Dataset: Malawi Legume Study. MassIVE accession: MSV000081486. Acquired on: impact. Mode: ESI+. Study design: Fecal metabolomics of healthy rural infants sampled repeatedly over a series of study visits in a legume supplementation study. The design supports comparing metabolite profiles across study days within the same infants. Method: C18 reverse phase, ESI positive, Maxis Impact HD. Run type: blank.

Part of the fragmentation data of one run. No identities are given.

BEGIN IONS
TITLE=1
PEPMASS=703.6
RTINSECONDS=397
184.1 100
566.5 24
703.6 18
185.1 7
644.0 7
340.3 5
567.5 5
END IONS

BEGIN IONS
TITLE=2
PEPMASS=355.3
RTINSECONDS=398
355.3 100
324.9 10
118.1 9
315.2 9
131.1 8
79.0 8
331.3 8
293.3 7
312.0 7
300.9 7
308.9 7
346.0 7
184.1 6
111.1 6
END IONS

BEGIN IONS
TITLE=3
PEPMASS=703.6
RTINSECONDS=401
184.1 100
703.6 36
566.6 26
567.6 10
185.1 6
644.0 6
END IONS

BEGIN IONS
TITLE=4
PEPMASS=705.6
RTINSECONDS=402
184.1 100
566.6 37
703.6 19
125.0 11
705.6 10
567.5 9
644.0 7
340.3 6
END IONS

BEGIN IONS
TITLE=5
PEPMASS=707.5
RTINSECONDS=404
184.1 100
566.6 49
567.6 24
705.6 19
704.6 16
707.6 16
707.5 9
644.0 8
322.3 7
340.3 5
565.5 5
703.6 5
323.3 4
568.5 4
END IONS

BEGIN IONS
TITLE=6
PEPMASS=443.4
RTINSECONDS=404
443.3 100
441.3 11
374.3 10
443.3 10
172.1 9
325.4 8
410.9 8
256.9 8
441.3 8
300.2 7
402.1 7
397.2 7
434.8 7
404.0 6
END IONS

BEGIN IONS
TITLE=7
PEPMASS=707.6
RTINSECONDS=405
184.1 100
566.6 64
567.6 47
707.6 40
704.6 25
705.6 19
185.1 14
186.1 8
340.3 6
125.0 6
548.5 6
568.5 5
523.5 5
564.5 5
END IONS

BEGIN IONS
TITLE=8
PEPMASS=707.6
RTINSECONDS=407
184.1 100
566.6 71
707.6 30
567.6 23
185.1 19
704.6 18
705.6 17
322.3 9
566.4 7
566.5 6
340.3 6
280.3 5
104.1 5
564.5 5
END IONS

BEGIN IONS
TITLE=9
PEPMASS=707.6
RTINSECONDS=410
184.1 100
566.6 53
567.6 24
707.6 22
705.6 17
568.5 10
704.6 9
566.5 8
548.5 6
707.5 5
705.5 5
284.3 5
185.1 4
627.4 4
END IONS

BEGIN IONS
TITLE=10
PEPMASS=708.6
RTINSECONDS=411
566.6 100
184.1 65
567.6 25
568.6 15
705.6 15
548.5 13
78.9 9
708.6 9
706.5 9
706.6 9
280.3 7
185.1 6
531.5 6
382.9 5
END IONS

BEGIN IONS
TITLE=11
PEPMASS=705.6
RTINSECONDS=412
184.1 100
566.5 27
703.6 17
705.6 9
185.1 8
567.5 6
340.3 6
644.0 4
END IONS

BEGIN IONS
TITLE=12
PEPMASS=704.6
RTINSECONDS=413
184.1 100
566.6 23
567.6 10
185.1 9
704.6 5
125.0 4
END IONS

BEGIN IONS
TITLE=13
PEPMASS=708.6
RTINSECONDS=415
566.6 100
184.1 67
567.6 39
705.6 20
322.3 14
708.6 13
548.5 11
706.6 10
708.5 8
568.5 7
564.6 7
566.5 6
280.3 5
591.0 5
END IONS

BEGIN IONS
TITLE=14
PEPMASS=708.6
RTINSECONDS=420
566.5 100
184.1 85
567.6 48
706.6 17
705.6 16
708.6 15
523.5 12
185.1 11
568.6 11
548.5 10
125.0 8
549.6 7
250.3 7
99.0 6
END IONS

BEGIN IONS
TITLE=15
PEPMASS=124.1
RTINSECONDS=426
124.1 100
107.1 9
83.1 7
END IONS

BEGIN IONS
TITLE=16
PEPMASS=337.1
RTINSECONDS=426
337.1 100
337.2 10
333.1 10
135.0 8
320.2 8
157.0 8
293.3 7
334.9 7
303.5 6
169.9 5
121.1 5
301.0 5
314.9 5
END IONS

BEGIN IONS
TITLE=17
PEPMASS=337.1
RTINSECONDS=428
337.1 100
331.2 20
123.0 10
335.2 10
336.9 10
193.1 8
233.0 8
337.0 7
175.0 7
328.5 6
296.9 6
337.3 6
213.0 5
287.0 5
END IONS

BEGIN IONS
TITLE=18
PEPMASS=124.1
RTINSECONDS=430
124.1 100
124.1 12
83.1 5
124.0 4
END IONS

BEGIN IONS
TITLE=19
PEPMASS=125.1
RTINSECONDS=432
125.1 100
85.0 29
103.0 17
125.0 15
END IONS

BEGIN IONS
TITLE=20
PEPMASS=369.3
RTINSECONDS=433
369.3 100
175.1 13
307.5 13
123.0 10
133.1 10
348.5 9
109.1 9
125.1 9
207.2 9
329.9 9
326.2 8
358.5 8
360.0 8
221.2 8
END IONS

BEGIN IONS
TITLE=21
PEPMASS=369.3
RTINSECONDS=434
369.3 100
187.2 15
369.2 10
85.0 9
369.4 8
122.0 8
347.5 8
95.1 6
218.0 6
259.9 6
282.0 6
329.0 6
357.5 6
259.0 5
END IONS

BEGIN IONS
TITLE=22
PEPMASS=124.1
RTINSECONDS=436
124.1 100
124.0 6
84.0 5
124.2 5
END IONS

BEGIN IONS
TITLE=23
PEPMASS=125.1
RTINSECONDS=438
125.1 100
117.0 25
116.0 19
107.1 14
125.1 14
103.0 11
END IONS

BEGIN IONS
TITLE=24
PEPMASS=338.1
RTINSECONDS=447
338.1 100
135.0 25
83.1 24
245.1 23
336.4 23
249.8 22
80.9 21
85.1 21
284.5 21
331.2 21
149.1 20
185.0 20
335.6 19
338.3 16
END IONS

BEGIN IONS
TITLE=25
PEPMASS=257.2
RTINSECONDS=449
257.3 100
103.1 20
89.1 15
138.1 14
97.1 11
257.2 11
81.1 9
129.0 9
153.1 9
85.1 9
150.1 9
217.1 8
95.1 8
111.1 8
END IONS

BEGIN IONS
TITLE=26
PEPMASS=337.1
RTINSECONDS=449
337.1 100
331.2 28
206.1 13
335.2 12
314.2 11
117.0 10
313.2 8
276.3 7
337.2 7
250.1 6
279.1 6
290.3 6
337.2 6
298.3 5
END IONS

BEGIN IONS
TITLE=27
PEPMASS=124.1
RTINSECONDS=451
124.1 100
84.8 7
108.1 3
124.2 3
END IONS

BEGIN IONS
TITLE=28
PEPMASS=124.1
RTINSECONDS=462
124.1 100
107.0 8
124.1 6
117.0 5
101.9 4
END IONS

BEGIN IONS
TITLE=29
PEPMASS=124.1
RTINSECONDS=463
124.1 100
94.1 5
124.0 3
117.0 3
106.1 2
END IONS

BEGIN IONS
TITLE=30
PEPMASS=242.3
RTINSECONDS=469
242.3 100
242.1 9
159.0 8
199.1 7
131.0 6
END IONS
